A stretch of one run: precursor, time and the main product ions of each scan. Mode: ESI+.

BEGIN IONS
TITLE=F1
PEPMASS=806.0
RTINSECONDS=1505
292.1 20
300.9 14
412.9 20
413.9 100
415.0 35
491.3 33
494.0 2
610.0 14
611.1 12
616.8 5
679.6 9
689.3 13
758.7 9
806.3 31
END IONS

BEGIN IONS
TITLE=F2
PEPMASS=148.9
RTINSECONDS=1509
58.9 1
72.4 4
116.5 74
129.8 2
134.3 31
135.6 2
148.8 100
END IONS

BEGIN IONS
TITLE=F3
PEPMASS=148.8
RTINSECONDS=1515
58.9 5
84.7 2
104.9 2
114.3 2
116.5 90
129.7 10
132.0 4
134.3 63
148.8 100
END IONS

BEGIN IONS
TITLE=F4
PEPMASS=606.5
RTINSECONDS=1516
370.3 7
410.3 2
425.8 6
426.5 4
437.9 1
493.4 20
494.1 9
549.7 100
550.6 2
594.9 2
596.0 4
END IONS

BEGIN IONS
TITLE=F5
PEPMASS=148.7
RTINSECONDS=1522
92.5 3
102.1 4
115.6 12
116.6 100
129.6 1
130.8 1
134.4 21
148.8 90
END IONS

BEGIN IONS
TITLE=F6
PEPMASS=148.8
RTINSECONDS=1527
72.9 3
101.8 6
116.5 100
120.7 2
130.1 5
134.4 35
147.0 6
148.8 67
END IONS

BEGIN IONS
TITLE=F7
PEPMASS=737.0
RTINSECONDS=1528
276.9 23
513.0 24
541.5 37
543.5 16
557.0 80
559.1 20
580.4 25
604.3 9
625.0 29
651.4 2
701.3 11
708.7 5
737.1 100
END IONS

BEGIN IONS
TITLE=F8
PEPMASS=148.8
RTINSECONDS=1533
72.8 4
83.7 10
116.5 100
129.7 5
130.8 10
134.5 36
148.9 88
END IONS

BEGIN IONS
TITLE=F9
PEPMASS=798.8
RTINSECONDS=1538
480.5 15
603.1 27
672.2 16
676.2 17
718.9 9
736.6 14
737.6 100
752.9 18
776.5 35
782.5 42
786.4 36
END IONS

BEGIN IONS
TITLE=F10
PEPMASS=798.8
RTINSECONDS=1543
450.0 26
489.0 5
604.0 12
617.2 100
629.6 17
644.8 30
668.0 42
780.6 60
785.2 33
798.9 31
END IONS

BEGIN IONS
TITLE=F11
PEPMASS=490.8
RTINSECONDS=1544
248.7 8
266.6 47
298.1 12
321.6 9
324.4 4
350.7 3
376.5 3
377.8 13
378.7 100
391.1 3
395.9 8
408.2 6
409.7 15
410.4 30
418.1 13
425.8 11
431.5 5
476.6 3
END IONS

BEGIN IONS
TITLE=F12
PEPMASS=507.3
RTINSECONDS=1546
180.8 28
196.7 28
200.4 36
207.7 17
302.7 37
337.1 17
350.8 29
368.7 25
390.8 19
394.6 86
395.7 70
414.7 20
417.2 23
451.0 35
479.4 28
480.8 23
489.3 22
498.5 100
END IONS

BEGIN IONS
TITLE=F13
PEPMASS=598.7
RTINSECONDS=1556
242.8 13
298.7 10
299.7 5
305.8 19
306.7 6
354.7 11
355.7 7
362.2 31
410.8 10
418.0 28
418.8 8
484.8 7
485.7 25
541.4 37
542.0 100
542.7 7
580.3 5
598.7 7
END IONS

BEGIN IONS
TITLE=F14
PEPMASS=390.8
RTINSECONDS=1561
112.5 3
148.2 1
148.9 100
163.0 3
166.0 3
166.7 51
180.4 5
260.3 18
278.0 4
278.6 80
END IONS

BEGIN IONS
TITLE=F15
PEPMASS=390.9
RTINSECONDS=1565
112.4 4
120.8 1
148.9 100
162.9 3
165.9 2
166.6 55
180.5 3
260.4 17
277.8 4
278.7 66
END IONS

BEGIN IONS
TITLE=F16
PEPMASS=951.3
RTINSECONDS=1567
315.5 28
447.6 26
559.6 35
560.8 22
570.9 34
577.3 21
590.5 21
631.0 46
754.8 30
755.6 71
791.2 100
819.9 21
915.3 44
918.7 51
922.4 25
935.4 31
943.4 32
951.2 82
END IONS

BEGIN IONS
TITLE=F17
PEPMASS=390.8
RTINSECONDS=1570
112.5 4
148.9 100
162.7 2
165.9 7
166.7 45
180.6 3
257.1 1
260.3 17
277.5 2
278.6 59
END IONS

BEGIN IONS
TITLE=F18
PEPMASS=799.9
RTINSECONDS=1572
371.2 15
591.7 20
611.7 64
642.2 35
700.6 23
725.8 69
735.6 62
754.7 39
795.3 30
799.9 100
END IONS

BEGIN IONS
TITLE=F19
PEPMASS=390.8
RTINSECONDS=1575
112.4 4
148.9 100
162.8 3
165.8 3
166.6 43
180.7 7
259.7 4
260.4 14
277.9 1
278.6 68
END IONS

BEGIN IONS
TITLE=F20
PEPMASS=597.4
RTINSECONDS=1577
242.3 19
249.5 18
298.2 13
305.5 36
306.1 10
354.6 31
361.5 30
362.1 12
410.4 14
417.6 58
466.8 23
480.4 13
485.0 44
498.2 23
541.2 100
578.8 55
579.9 9
594.6 8
END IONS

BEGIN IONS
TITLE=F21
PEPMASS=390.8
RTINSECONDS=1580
112.6 4
148.9 100
162.9 4
166.6 53
180.4 6
258.3 2
259.6 6
260.5 15
278.6 72
END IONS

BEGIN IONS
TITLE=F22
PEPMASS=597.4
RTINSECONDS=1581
242.4 10
249.5 10
298.5 20
305.7 24
354.6 24
361.6 25
362.2 12
386.2 9
410.3 9
417.1 16
417.9 42
466.9 16
484.2 11
485.1 29
498.4 17
541.2 100
578.9 21
580.0 11
END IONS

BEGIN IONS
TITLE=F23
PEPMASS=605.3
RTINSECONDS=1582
329.2 3
369.6 14
390.4 2
409.7 5
416.8 2
418.4 3
419.7 2
425.6 17
436.8 3
440.8 2
482.8 2
493.0 47
549.1 100
549.7 5
576.3 2
595.0 26
595.9 3
605.1 13
END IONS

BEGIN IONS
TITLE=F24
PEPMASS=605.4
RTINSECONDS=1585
313.5 3
362.7 3
369.6 6
385.1 2
409.9 4
410.5 2
418.2 3
425.7 24
437.0 2
441.4 2
483.9 2
493.0 53
493.6 8
514.4 2
549.2 100
594.9 19
595.9 2
605.1 17
END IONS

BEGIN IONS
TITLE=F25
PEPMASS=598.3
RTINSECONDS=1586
297.8 3
298.6 4
299.3 4
305.8 4
354.2 6
355.1 4
361.8 12
362.7 5
411.0 8
416.6 4
417.7 21
418.5 9
466.8 4
484.5 3
485.5 18
541.7 100
578.9 7
580.0 7
END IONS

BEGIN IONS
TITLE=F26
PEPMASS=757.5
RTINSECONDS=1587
280.9 100
282.7 42
298.4 78
414.7 30
428.3 16
578.2 34
674.7 59
676.7 59
757.3 83
END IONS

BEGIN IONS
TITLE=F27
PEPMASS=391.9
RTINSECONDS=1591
112.6 7
148.9 81
149.8 2
163.0 3
166.6 41
180.6 3
257.7 1
259.3 1
260.3 42
277.5 2
278.6 100
279.7 1
END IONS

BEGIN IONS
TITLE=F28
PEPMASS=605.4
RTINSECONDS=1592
278.7 2
306.6 4
313.8 3
361.2 2
369.6 6
370.3 1
409.9 5
418.6 3
425.6 21
426.3 4
437.0 5
441.2 2
482.7 2
493.1 49
549.2 100
594.9 26
596.0 3
605.1 11
END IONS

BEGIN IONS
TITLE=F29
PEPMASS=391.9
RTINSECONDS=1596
112.6 6
148.9 100
150.0 2
162.9 4
166.7 44
180.6 2
258.5 2
260.3 43
277.8 3
278.6 97
END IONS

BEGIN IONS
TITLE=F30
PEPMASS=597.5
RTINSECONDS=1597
186.5 15
242.5 12
249.5 11
298.7 21
305.6 63
354.7 48
361.2 28
362.0 30
386.3 13
410.3 24
417.6 70
418.3 16
466.6 27
485.1 65
498.5 15
541.3 100
578.9 43
579.9 15
END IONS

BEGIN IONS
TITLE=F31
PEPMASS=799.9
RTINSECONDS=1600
501.9 100
582.8 69
618.5 68
672.4 74
798.1 13
800.1 99
END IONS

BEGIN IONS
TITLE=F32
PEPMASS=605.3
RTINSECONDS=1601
278.8 3
306.4 4
313.6 3
362.4 3
369.6 9
409.8 10
418.3 6
425.5 30
426.2 3
436.9 5
441.1 3
482.5 2
493.0 43
494.2 2
549.1 100
594.9 26
596.0 3
605.1 15
END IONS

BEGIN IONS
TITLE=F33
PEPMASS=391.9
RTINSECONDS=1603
112.4 4
148.9 89
149.8 2
162.8 4
166.6 46
179.7 1
180.6 4
258.3 3
259.1 1
259.8 13
260.5 38
277.6 1
278.6 100
279.6 2
END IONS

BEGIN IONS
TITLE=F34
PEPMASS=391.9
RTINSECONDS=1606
112.6 5
148.9 97
149.9 2
162.9 2
166.6 43
180.6 6
259.2 3
259.9 9
260.5 30
276.7 2
278.6 100
END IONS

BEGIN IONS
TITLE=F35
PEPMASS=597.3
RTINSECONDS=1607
193.5 16
249.6 35
298.5 33
305.7 64
354.6 67
361.6 65
410.6 23
417.7 85
466.8 36
480.5 15
485.2 100
498.2 34
499.3 13
541.0 98
541.6 57
578.9 68
579.9 27
597.1 15
END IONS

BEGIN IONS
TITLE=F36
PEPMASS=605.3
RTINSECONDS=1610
278.5 1
313.5 1
328.5 2
362.3 3
369.4 6
370.1 1
384.4 1
410.1 3
418.0 3
425.6 24
426.2 2
437.0 3
440.6 1
493.1 41
549.1 100
594.9 26
596.0 4
605.2 5
END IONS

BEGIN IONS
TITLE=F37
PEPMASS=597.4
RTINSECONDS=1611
177.7 8
242.6 13
249.6 20
298.5 15
305.6 34
354.4 28
361.7 50
409.8 9
417.1 17
417.7 50
418.3 11
466.7 26
480.5 8
485.0 39
498.5 21
541.2 100
579.0 41
580.0 13
END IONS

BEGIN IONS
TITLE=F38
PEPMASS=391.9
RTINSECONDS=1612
112.5 8
148.9 100
149.9 1
163.0 5
166.6 49
167.5 2
180.7 4
258.1 2
259.5 10
260.5 39
261.7 1
277.1 2
278.0 4
278.6 93
279.8 2
END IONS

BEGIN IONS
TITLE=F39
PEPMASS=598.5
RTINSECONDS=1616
249.7 7
298.3 6
305.8 33
354.3 7
355.0 11
361.9 26
387.2 5
411.0 12
417.4 18
418.2 36
467.8 7
484.8 8
485.6 27
541.5 100
542.1 55
578.9 5
579.9 5
581.2 6
END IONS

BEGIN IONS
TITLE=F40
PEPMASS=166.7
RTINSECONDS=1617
74.6 2
104.7 3
119.8 20
132.5 5
134.4 4
138.1 2
148.8 100
152.5 14
163.3 10
END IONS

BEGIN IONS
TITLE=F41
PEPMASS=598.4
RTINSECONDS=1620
249.6 6
298.8 5
306.1 13
361.8 24
362.6 7
386.5 4
408.3 4
410.6 8
411.5 3
417.0 3
418.0 32
418.8 4
484.4 6
485.6 22
541.7 100
578.8 5
580.0 6
598.4 4
END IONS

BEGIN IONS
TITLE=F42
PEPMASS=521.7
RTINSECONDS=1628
253.6 23
298.0 31
312.4 18
325.9 17
365.4 17
378.3 13
395.4 28
409.5 100
425.4 33
435.8 27
446.9 14
471.5 12
478.0 17
488.8 24
489.6 13
502.9 23
504.5 14
514.9 18
END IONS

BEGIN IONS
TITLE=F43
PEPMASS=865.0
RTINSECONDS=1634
332.9 4
334.7 11
352.4 13
362.7 3
378.9 4
380.1 5
446.4 4
474.8 100
488.3 5
489.4 4
491.2 13
492.2 32
504.4 11
505.3 24
506.3 88
684.1 4
727.5 4
865.0 67
END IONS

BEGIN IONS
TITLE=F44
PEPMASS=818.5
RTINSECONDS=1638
622.5 22
632.5 100
634.4 5
652.7 30
675.5 17
706.9 13
723.6 45
731.3 16
763.0 28
796.3 39
800.5 48
801.3 11
818.2 87
END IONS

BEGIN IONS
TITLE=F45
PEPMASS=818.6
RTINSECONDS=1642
366.6 65
413.1 9
460.3 14
511.8 39
545.8 21
621.4 36
625.4 100
638.7 47
652.1 64
675.2 20
689.8 11
771.3 31
772.2 26
794.2 9
800.5 62
817.1 98
END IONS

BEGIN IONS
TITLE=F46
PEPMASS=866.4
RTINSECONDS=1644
334.4 6
348.6 8
352.2 7
362.7 3
381.4 3
475.0 61
476.0 19
480.8 3
490.5 6
491.4 9
492.3 33
493.3 6
504.8 4
506.3 65
507.4 20
866.1 100
END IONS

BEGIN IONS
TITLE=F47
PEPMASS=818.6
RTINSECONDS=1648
250.9 16
533.9 13
625.6 58
651.8 54
724.7 30
746.1 22
754.2 30
789.6 16
799.9 15
816.9 84
819.0 100
END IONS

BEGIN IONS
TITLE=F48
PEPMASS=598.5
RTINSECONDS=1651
249.6 8
298.5 9
305.9 9
306.6 6
354.6 17
361.8 17
402.4 8
417.9 40
419.0 7
466.9 8
468.0 11
485.3 21
486.0 6
541.5 100
542.1 39
578.8 11
579.9 6
598.3 7
END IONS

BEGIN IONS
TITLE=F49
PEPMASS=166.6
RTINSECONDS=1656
74.7 5
92.6 2
96.8 4
119.8 15
133.6 6
134.7 4
138.6 3
142.5 4
148.8 100
152.1 1
152.7 4
166.7 8
END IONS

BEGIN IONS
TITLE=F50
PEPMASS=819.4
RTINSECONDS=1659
523.5 24
547.9 22
563.4 14
622.8 6
624.1 28
658.4 14
663.1 19
692.5 37
694.0 17
760.4 6
772.9 13
783.6 15
789.7 17
795.7 21
819.1 100
END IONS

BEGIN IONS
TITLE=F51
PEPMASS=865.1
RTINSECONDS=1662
316.8 6
334.0 6
334.7 18
348.6 6
352.1 7
362.5 5
366.3 7
380.0 5
474.9 90
489.8 9
491.2 24
492.2 27
504.8 8
505.9 66
506.6 36
707.1 4
833.5 4
865.1 100
END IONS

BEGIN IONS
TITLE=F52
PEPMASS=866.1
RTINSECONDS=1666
316.8 5
334.6 19
352.2 6
394.5 5
474.9 100
476.0 21
484.3 4
490.1 7
491.1 11
492.1 35
492.9 7
493.6 8
504.5 6
505.4 8
506.1 38
506.7 58
507.6 11
866.1 87
END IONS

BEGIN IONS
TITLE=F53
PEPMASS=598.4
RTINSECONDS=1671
193.5 4
243.0 4
298.0 6
298.9 7
305.6 8
354.8 12
361.4 4
362.0 22
409.8 3
410.8 21
418.2 25
467.8 4
485.6 20
498.8 6
541.7 100
578.8 6
579.8 8
598.3 9
END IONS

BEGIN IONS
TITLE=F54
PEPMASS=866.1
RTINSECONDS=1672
316.7 4
333.8 4
334.5 16
335.5 5
352.4 5
366.3 10
380.2 6
474.9 100
476.0 16
491.2 12
492.2 36
493.2 8
504.4 4
505.2 5
506.3 83
507.5 18
864.1 6
866.1 68
END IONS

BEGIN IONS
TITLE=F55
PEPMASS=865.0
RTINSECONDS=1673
334.4 9
348.2 3
352.2 10
365.0 5
366.4 10
384.1 3
474.9 100
487.0 5
489.4 10
490.7 12
491.7 23
492.3 26
503.1 4
504.1 5
505.3 24
506.3 53
512.1 4
865.1 50
END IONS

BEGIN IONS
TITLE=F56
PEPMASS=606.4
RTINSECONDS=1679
355.0 2
369.7 2
370.5 2
410.3 3
418.8 2
425.7 16
426.7 2
437.6 3
441.5 2
492.9 6
493.6 26
548.8 2
549.5 100
550.2 15
569.1 1
594.9 5
595.9 7
597.0 1
END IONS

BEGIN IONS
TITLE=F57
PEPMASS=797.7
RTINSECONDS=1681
515.3 52
577.2 30
660.6 42
671.2 100
686.0 92
780.6 20
798.1 75
END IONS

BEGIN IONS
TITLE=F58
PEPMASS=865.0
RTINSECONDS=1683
316.7 9
334.4 12
352.3 15
380.2 9
473.6 7
474.8 100
489.7 13
490.5 9
491.3 18
492.1 48
501.1 8
503.8 10
504.6 17
505.6 50
506.4 49
537.5 8
847.1 6
865.1 61
END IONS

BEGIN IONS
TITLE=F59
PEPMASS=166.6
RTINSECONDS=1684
119.7 25
120.7 2
124.6 1
133.1 2
134.7 29
139.0 3
148.8 100
149.5 4
150.4 7
152.4 10
162.7 7
166.4 7
END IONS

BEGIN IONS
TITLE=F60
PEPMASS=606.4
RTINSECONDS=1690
297.9 1
313.5 3
369.9 3
410.4 2
411.3 2
414.4 2
418.8 2
426.0 18
427.1 2
437.4 3
492.9 4
493.7 35
549.5 100
550.2 43
560.0 1
594.9 7
596.0 3
606.3 13
END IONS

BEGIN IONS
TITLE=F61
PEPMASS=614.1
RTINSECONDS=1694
210.3 32
305.8 29
322.6 30
328.0 28
390.7 36
433.6 100
436.8 31
476.7 29
480.4 33
495.8 37
498.7 71
506.9 25
522.4 44
556.5 25
557.6 31
575.1 28
576.1 64
610.6 53
END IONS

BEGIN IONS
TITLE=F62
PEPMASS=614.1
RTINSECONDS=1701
193.7 40
278.6 28
356.6 36
362.1 100
418.4 69
432.4 19
462.7 58
463.6 38
478.1 15
498.4 32
568.3 27
569.0 19
575.0 32
576.0 39
581.8 16
602.0 22
610.7 33
611.8 35
END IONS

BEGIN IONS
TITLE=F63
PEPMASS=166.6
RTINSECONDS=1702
68.6 3
90.9 2
119.8 11
120.8 5
122.7 16
133.5 2
134.6 63
135.3 3
137.9 2
138.7 3
148.8 100
151.3 2
152.4 25
162.7 11
166.9 10
END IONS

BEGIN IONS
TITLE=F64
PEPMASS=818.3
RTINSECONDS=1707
474.9 44
546.3 44
576.3 7
615.9 100
621.9 22
622.8 73
659.6 14
699.4 24
736.9 45
738.5 11
771.7 26
783.9 15
789.3 15
816.5 39
END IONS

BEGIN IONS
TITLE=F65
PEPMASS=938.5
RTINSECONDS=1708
546.9 20
564.7 24
590.1 24
653.7 18
720.0 15
733.3 11
743.0 11
832.0 14
837.8 11
857.0 26
863.1 12
869.5 9
875.8 14
898.4 23
901.7 21
902.5 11
920.2 13
938.2 100
END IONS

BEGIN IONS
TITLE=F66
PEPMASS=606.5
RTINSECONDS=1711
313.9 1
410.5 5
411.4 1
418.8 5
419.5 3
425.1 1
426.1 2
438.5 1
492.9 3
493.5 31
494.2 4
549.6 100
550.3 14
594.8 3
595.9 8
597.0 1
606.3 8
END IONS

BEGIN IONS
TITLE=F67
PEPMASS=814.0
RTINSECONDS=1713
422.9 80
449.0 21
506.6 42
563.2 65
573.5 100
598.1 89
600.9 34
618.1 37
649.1 40
689.6 99
753.4 51
767.3 35
774.9 32
795.5 54
814.2 29
END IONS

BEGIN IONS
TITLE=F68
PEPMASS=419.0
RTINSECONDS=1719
196.5 9
202.3 16
258.1 19
264.4 13
265.4 14
305.6 17
313.9 9
320.8 11
321.5 8
350.3 14
360.1 20
361.9 100
362.8 30
368.2 32
376.7 20
386.7 10
389.2 8
400.0 8
END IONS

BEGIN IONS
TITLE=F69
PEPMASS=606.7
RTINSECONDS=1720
370.7 2
410.3 2
410.9 2
418.1 1
419.3 1
425.3 2
426.1 5
481.7 1
484.3 2
493.8 30
494.6 2
548.9 6
549.9 100
550.6 4
595.1 1
596.0 5
597.0 4
607.0 2
END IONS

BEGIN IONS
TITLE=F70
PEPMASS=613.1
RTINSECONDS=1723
249.6 76
305.3 44
361.1 29
417.0 100
417.8 34
462.4 34
472.1 10
496.5 17
500.8 23
556.4 16
610.1 24
END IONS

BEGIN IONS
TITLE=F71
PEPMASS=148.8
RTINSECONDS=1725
42.5 4
72.8 3
105.7 2
116.5 27
119.8 2
134.5 9
148.8 100
END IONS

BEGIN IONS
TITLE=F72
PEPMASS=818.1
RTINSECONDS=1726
301.8 10
403.5 8
427.2 5
461.4 12
503.9 15
622.6 100
629.2 5
635.5 41
659.3 28
661.7 7
703.5 4
736.7 38
754.8 22
771.5 23
777.9 12
778.7 10
781.5 66
818.3 25
END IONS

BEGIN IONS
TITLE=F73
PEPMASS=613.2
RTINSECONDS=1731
367.6 4
417.3 100
463.0 27
500.9 8
609.8 51
613.2 5
END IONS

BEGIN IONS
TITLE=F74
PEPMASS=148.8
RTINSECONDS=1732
104.6 4
116.5 28
129.4 2
130.7 4
133.2 3
133.8 2
134.7 13
148.9 100
END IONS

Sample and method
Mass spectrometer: LCQ Advantage
Run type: medium control
Treatment: untreated
Project: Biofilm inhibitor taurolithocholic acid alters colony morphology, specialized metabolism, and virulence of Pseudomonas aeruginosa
